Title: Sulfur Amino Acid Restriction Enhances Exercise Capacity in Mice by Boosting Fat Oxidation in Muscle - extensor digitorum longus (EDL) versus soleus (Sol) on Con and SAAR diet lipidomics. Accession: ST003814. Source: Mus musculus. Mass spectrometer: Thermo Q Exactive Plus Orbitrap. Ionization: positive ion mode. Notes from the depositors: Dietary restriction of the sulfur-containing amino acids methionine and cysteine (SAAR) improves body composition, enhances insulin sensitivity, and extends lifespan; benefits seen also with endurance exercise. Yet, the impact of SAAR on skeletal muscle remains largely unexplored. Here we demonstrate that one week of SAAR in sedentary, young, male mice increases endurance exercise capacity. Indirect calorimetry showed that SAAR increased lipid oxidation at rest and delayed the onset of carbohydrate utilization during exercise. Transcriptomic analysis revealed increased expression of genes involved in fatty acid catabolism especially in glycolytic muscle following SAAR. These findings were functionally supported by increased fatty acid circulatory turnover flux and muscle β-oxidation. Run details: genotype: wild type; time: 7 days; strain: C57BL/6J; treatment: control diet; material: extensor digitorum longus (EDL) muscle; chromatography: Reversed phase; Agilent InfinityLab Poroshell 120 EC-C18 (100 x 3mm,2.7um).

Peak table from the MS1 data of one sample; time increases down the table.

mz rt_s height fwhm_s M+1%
377.341 652 1.7e6 62 -
363.253 652 1.7e6 22 20
519.372 652 8.8e5 10 34
570.383 652 7.9e5 10 38
556.367 652 6.8e5 7 -
417.298 652 6.6e5 7 -
714.280 652 6.0e5 10 27
462.358 652 5.7e5 17 -
774.566 652 5.2e5 24 -
658.293 652 4.8e5 28 30
532.367 652 4.8e5 8 -
407.294 652 4.7e5 7 -
301.211 652 4.7e5 11 -
395.316 652 4.6e5 8 -
385.308 652 4.4e5 10 -
455.352 652 4.4e5 46 -
329.284 652 3.8e5 74 -
510.452 652 3.7e5 10 -
478.410 652 2.8e5 8 -
397.329 652 2.7e5 22 -
491.446 652 2.6e5 35 -
584.398 652 2.6e5 6 -
445.308 652 2.5e5 7 -
584.525 652 2.5e5 80 -
704.635 653 2.3e6 10 20
375.325 653 2.2e6 70 27
423.324 653 2.0e6 7 23
397.308 653 1.3e6 10 28
416.337 653 1.2e6 8 14
423.214 653 1.1e6 10 26
395.292 653 1.0e6 10 28
360.324 653 9.1e5 10 29
349.271 653 7.7e5 8 -
483.272 653 7.6e5 12 -
751.632 653 7.6e5 10 60
255.211 653 7.6e5 15 -
399.323 653 7.4e5 10 23
365.302 653 7.1e5 10 -
321.240 653 5.3e5 10 -
456.347 653 4.9e5 8 39
371.294 653 4.7e5 119 -
698.286 653 4.4e5 11 -
563.398 653 4.0e5 8 -
293.208 653 4.0e5 10 -
433.292 653 3.8e5 7 -
721.586 653 3.7e5 8 -
449.340 653 3.7e5 7 -
483.366 653 3.6e5 8 -
377.303 653 3.5e5 14 -
490.210 653 3.4e5 6 -
471.214 653 3.4e5 11 -
531.438 653 3.3e5 12 -
447.382 653 3.3e5 12 -
266.173 653 3.3e5 11 -
495.345 653 3.2e5 10 -
515.443 653 3.2e5 12 -
391.319 653 3.1e5 11 -
423.308 653 3.1e5 7 -
477.334 653 3.0e5 10 -
449.287 653 2.9e5 6 -
441.335 653 2.8e5 11 -
411.287 653 2.7e5 10 -
415.319 653 2.7e5 7 -
413.303 653 2.7e5 10 -
540.309 653 2.6e5 7 -
439.319 653 2.6e5 8 -
589.481 653 2.5e5 10 -
674.288 655 1.3e6 31 -
421.292 655 1.3e6 7 21
814.559 655 1.3e6 10 -
406.310 655 1.2e6 11 44
413.266 655 9.7e5 10 25
353.341 655 9.4e5 35 26
393.297 655 9.4e5 7 -
613.366 655 9.3e5 10 37
363.326 655 8.3e5 84 27
405.334 655 8.3e5 10 -
339.326 655 8.0e5 39 25
468.229 655 8.0e5 10 28
311.234 655 7.6e5 8 -
739.575 655 7.1e5 10 41
365.266 655 7.0e5 8 -
363.157 655 6.4e5 10 -
425.341 655 6.4e5 70 -
545.454 655 4.8e5 10 -
836.543 655 4.5e5 12 46
696.270 655 4.5e5 12 -
707.606 655 4.4e5 8 65
379.357 655 4.3e5 88 -
479.350 655 3.6e5 8 -
339.268 655 3.6e5 29 -
317.284 655 3.5e5 67 -
447.323 655 3.5e5 8 -
360.293 655 3.4e5 11 -
412.282 655 3.3e5 6 -
483.381 655 3.2e5 6 -
453.335 655 3.0e5 12 -
335.255 655 2.9e5 7 -
382.072 655 2.8e5 6 -
481.365 655 2.7e5 8 -
379.282 655 2.7e5 10 -
792.576 656 2.4e6 11 52
315.232 656 2.1e6 10 20
533.885 656 1.0e6 6 -
443.221 656 9.3e5 10 -
593.943 656 9.0e5 6 -
475.412 656 7.1e5 8 29
794.156 656 5.0e5 8 -
522.489 656 4.3e5 11 -
435.308 656 4.1e5 8 -
371.315 656 3.5e5 8 -
734.098 656 3.3e5 6 -
596.525 656 3.2e5 39 -
400.342 656 3.1e5 18 -
608.562 656 3.1e5 43 54
387.325 656 2.8e5 31 -
418.222 656 2.7e5 14 -
445.218 656 2.7e5 7 -
969.571 657 1.1e6 8 65
640.536 657 1.1e6 10 39
273.258 657 5.9e5 11 -
980.610 657 4.2e5 20 68
457.367 657 4.0e5 64 -
776.581 657 3.7e5 8 -
407.277 657 2.8e5 8 -
587.350 657 2.8e5 8 -
457.287 659 1.2e6 10 28
526.483 659 1.0e6 18 33
305.248 659 5.0e5 42 -
440.446 659 4.4e5 15 32
844.547 659 3.7e5 15 55
445.402 659 2.6e5 7 -
375.181 660 1.3e6 11 23
423.419 660 1.2e6 14 36
402.321 660 4.3e5 8 -
544.392 660 2.9e5 7 -
530.376 660 2.5e5 8 -
822.565 662 2.4e6 13 50
791.707 662 3.2e5 31 -
750.564 662 2.7e5 8 -
761.678 662 2.5e5 28 -
798.565 663 5.0e5 14 61
775.569 663 2.6e5 21 -
820.549 664 1.3e6 20 50
407.388 666 1.3e6 13 28
424.415 666 3.7e5 10 -
616.449 667 1.6e6 10 41
602.434 667 1.2e6 10 37
810.492 667 8.3e5 10 52
628.449 667 8.1e5 10 42
312.326 667 6.3e5 10 -
452.446 667 5.5e5 11 32
329.247 667 5.4e5 11 -
630.465 667 5.0e5 8 49
646.460 667 5.0e5 10 35
528.499 667 4.3e5 18 32
552.535 667 4.1e5 34 42
506.494 667 2.7e5 10 -
638.572 667 2.6e5 88 -
596.510 669 1.1e6 11 35
772.549 669 9.2e5 11 49
331.299 669 7.3e5 72 -
551.327 669 5.1e5 8 -
430.353 669 5.0e5 8 -
421.440 669 4.6e5 11 30
378.345 669 3.9e5 67 -
379.321 669 2.9e5 10 -
386.326 669 2.9e5 11 -
511.492 669 2.8e5 34 -
433.404 669 2.6e5 29 -
336.326 670 2.3e6 10 26
386.380 670 1.0e6 13 20
358.308 670 5.6e5 7 -
376.319 670 5.1e5 8 -
474.431 670 4.6e5 59 32
468.383 670 4.2e5 8 -
476.446 670 3.6e5 53 39
326.342 670 2.6e5 8 -
477.430 670 2.5e5 27 -
537.879 671 1.3e6 15 14
597.937 671 8.5e5 17 20
319.299 671 7.2e5 14 30
580.434 671 5.6e5 11 37
841.579 671 4.3e5 28 31
592.567 671 3.2e5 38 -
535.884 671 2.8e5 14 -
571.355 673 2.2e6 32 36
796.513 673 8.9e5 15 53
816.576 673 7.5e5 15 51
505.462 673 6.4e5 15 30
341.284 673 4.3e5 62 -
333.315 673 3.3e5 67 -
864.576 673 2.8e5 20 59
379.238 674 1.5e6 8 25
437.446 674 4.7e5 6 -
414.358 674 2.5e5 15 -
534.525 676 4.3e5 10 -
402.337 676 4.1e5 8 -
508.509 676 3.8e5 11 34
447.264 676 2.7e5 7 -
644.444 677 5.7e5 31 46
670.460 677 5.0e5 32 -
796.549 677 4.2e5 14 47
778.502 677 3.8e5 24 45
522.525 677 2.9e5 18 44
552.484 678 9.1e5 10 29
658.460 678 5.2e5 34 -
484.473 680 3.7e5 10 -
426.430 680 2.7e5 14 -
536.540 681 1.8e6 10 38
510.525 681 1.6e6 10 33
459.418 681 1.1e6 10 26
524.540 681 1.1e6 10 38
482.493 681 9.1e5 10 33
489.428 681 8.2e5 8 26
382.308 681 7.7e5 10 18
461.446 681 7.5e5 8 38
409.404 681 6.7e5 17 31
467.446 681 6.5e5 10 31
405.384 681 5.5e5 10 25
566.551 681 4.6e5 15 38
719.645 681 4.1e5 7 71
636.593 681 2.6e5 17 -
512.504 681 2.6e5 11 -
580.567 683 1.1e6 15 42
884.544 683 5.3e5 10 58
606.582 683 5.3e5 15 48
298.310 684 1.8e6 8 22
524.504 684 1.7e6 15 39
594.582 684 1.2e6 15 46
836.543 684 7.0e5 11 43
507.477 685 1.7e6 14 32
608.598 685 5.7e5 15 42
514.462 685 4.1e5 42 36
453.467 685 3.4e5 10 -
537.488 685 2.8e5 15 -
372.326 687 3.6e5 10 -
381.196 687 2.7e5 8 -
640.614 687 2.6e5 8 -
798.588 688 2.5e6 7 50
450.358 688 9.5e5 11 30
429.240 688 5.7e5 11 35
480.368 688 3.7e5 11 -
368.295 688 3.4e5 10 -
980.610 688 3.3e5 11 69
492.405 690 1.6e6 11 32
408.326 690 1.5e6 11 36
508.457 690 7.1e5 10 34
495.431 690 4.7e5 13 47
822.528 690 4.4e5 17 -
400.342 690 3.4e5 11 -
326.341 690 3.3e5 11 -
261.148 690 2.9e5 10 -
449.337 690 2.8e5 10 -
444.368 691 5.0e5 15 -
481.415 691 4.1e5 11 -
336.312 691 4.0e5 8 -
357.300 691 3.8e5 10 -
783.574 692 5.5e5 8 53
950.636 692 5.1e5 15 63
470.420 694 1.5e6 10 31
393.297 694 1.1e6 8 22
416.373 694 5.6e5 10 -
259.190 694 5.1e5 10 -
444.405 694 5.0e5 11 -
776.581 694 3.8e5 11 41
458.420 694 3.6e5 11 -
388.342 694 2.6e5 10 -
748.549 695 4.3e5 14 45
378.230 697 6.3e5 9 -
780.518 698 5.8e5 17 44
374.326 698 4.7e5 10 -
341.305 700 3.3e5 11 -
312.326 701 2.1e6 20 22
808.549 701 8.7e5 10 52
582.546 701 5.8e5 23 40
320.176 701 5.5e5 9 -
360.168 701 4.3e5 9 -
437.291 701 2.5e5 10 -
802.737 702 8.4e5 31 -
367.357 702 8.1e5 42 -
343.299 702 7.1e5 74 30
464.431 702 6.0e5 10 -
658.293 702 3.8e5 9 -
616.614 702 3.4e5 10 42
814.560 704 1.3e6 11 50
818.591 704 9.7e5 24 48
519.514 704 6.1e5 10 33
575.305 705 9.9e5 10 36
368.185 705 5.1e5 9 25
662.410 705 4.4e5 10 42
648.395 705 3.7e5 9 46
880.511 705 3.0e5 14 -
964.615 707 4.4e5 10 -
760.693 707 2.8e5 28 55
542.478 708 6.7e5 14 31
381.315 708 4.9e5 11 30
386.342 708 3.8e5 14 30
352.357 708 3.0e5 9 -
273.257 708 2.8e5 14 -
385.346 710 4.5e5 10 25
453.430 710 3.8e5 13 -
838.559 711 2.3e6 13 49
874.568 711 8.6e5 11 50
552.535 711 6.6e5 33 39
832.513 711 3.0e5 13 57
522.473 711 2.7e5 10 -
477.384 712 7.2e5 11 -
463.368 712 6.5e5 11 -
494.566 712 3.8e5 10 38
672.403 712 3.6e5 13 45
875.214 712 2.8e5 7 -
556.367 712 2.5e5 10 -
437.446 714 1.2e6 10 33
374.341 714 1.2e6 10 30
383.399 714 9.2e5 10 23
379.321 714 5.8e5 10 28
303.304 714 5.4e5 8 -
790.559 714 3.9e5 8 56
489.384 714 3.8e5 11 -
268.263 714 3.7e5 7 -
282.279 714 3.7e5 22 -
254.248 714 2.6e5 8 -
473.318 715 6.3e5 8 31
560.423 715 3.7e5 7 -
338.542 715 2.8e5 7 -
530.493 715 2.8e5 25 -
549.488 717 4.0e5 13 -
738.528 717 3.5e5 7 -
802.738 718 7.6e5 14 -
576.418 718 4.2e5 7 -
642.630 719 1.9e6 11 47
489.313 719 8.2e5 10 38
614.598 719 7.8e5 11 44
252.021 719 5.9e5 11 -
254.019 719 3.7e5 10 -
630.386 719 3.6e5 7 -
469.119 719 3.5e5 10 -
676.304 719 3.1e5 6 -
996.642 719 2.7e5 7 54
479.244 721 1.5e6 14 22
950.636 721 1.4e6 10 59
531.281 721 1.2e6 10 23
381.373 721 8.2e5 36 32
717.614 721 6.6e5 31 -
484.378 721 6.0e5 12 -
332.157 721 5.0e5 8 -
750.601 721 4.9e5 17 38
658.293 721 4.4e5 8 -
404.316 721 4.2e5 8 -
564.535 721 3.8e5 11 -
412.261 721 3.5e5 7 -
866.591 722 1.9e6 10 53
449.324 722 1.9e6 7 25
444.368 722 1.3e6 10 -
376.297 722 9.7e5 8 -
513.271 722 8.2e5 11 29
517.460 722 7.6e5 11 34
774.565 722 6.6e5 10 55
343.300 722 6.5e5 31 -
860.542 722 6.5e5 8 48
840.574 722 6.3e5 10 56
417.372 722 6.0e5 74 29
259.169 722 5.8e5 17 -
445.329 722 5.6e5 7 -
427.357 722 5.6e5 88 28
698.285 722 5.5e5 8 -
266.173 722 5.5e5 11 -
548.308 722 5.0e5 10 -
717.554 722 4.8e5 10 -
336.287 722 4.7e5 6 -
904.511 722 4.7e5 11 -
905.516 722 4.7e5 10 -
491.101 722 4.1e5 6 -
441.225 722 3.9e5 18 -
389.339 722 3.9e5 11 -
900.562 722 3.8e5 8 -
512.301 722 3.7e5 32 -
477.319 722 3.6e5 7 -
415.357 722 3.6e5 49 -
428.314 722 3.5e5 6 -
418.222 722 3.3e5 15 -
750.507 722 3.3e5 11 -
423.347 722 3.3e5 8 -
564.366 722 3.3e5 6 -
388.321 722 3.1e5 7 -
739.534 722 3.0e5 10 -
603.497 722 2.7e5 10 -
358.201 723 2.3e6 33 22
421.329 723 1.9e6 7 23
423.214 723 1.9e6 10 22
393.297 723 1.7e6 14 25
822.564 723 1.5e6 11 50
888.573 723 1.4e6 8 55
357.315 723 1.3e6 67 29
864.574 723 1.3e6 7 44
748.489 723 1.3e6 8 37
483.272 723 1.3e6 12 18
707.606 723 1.3e6 10 55
726.508 723 1.2e6 10 51
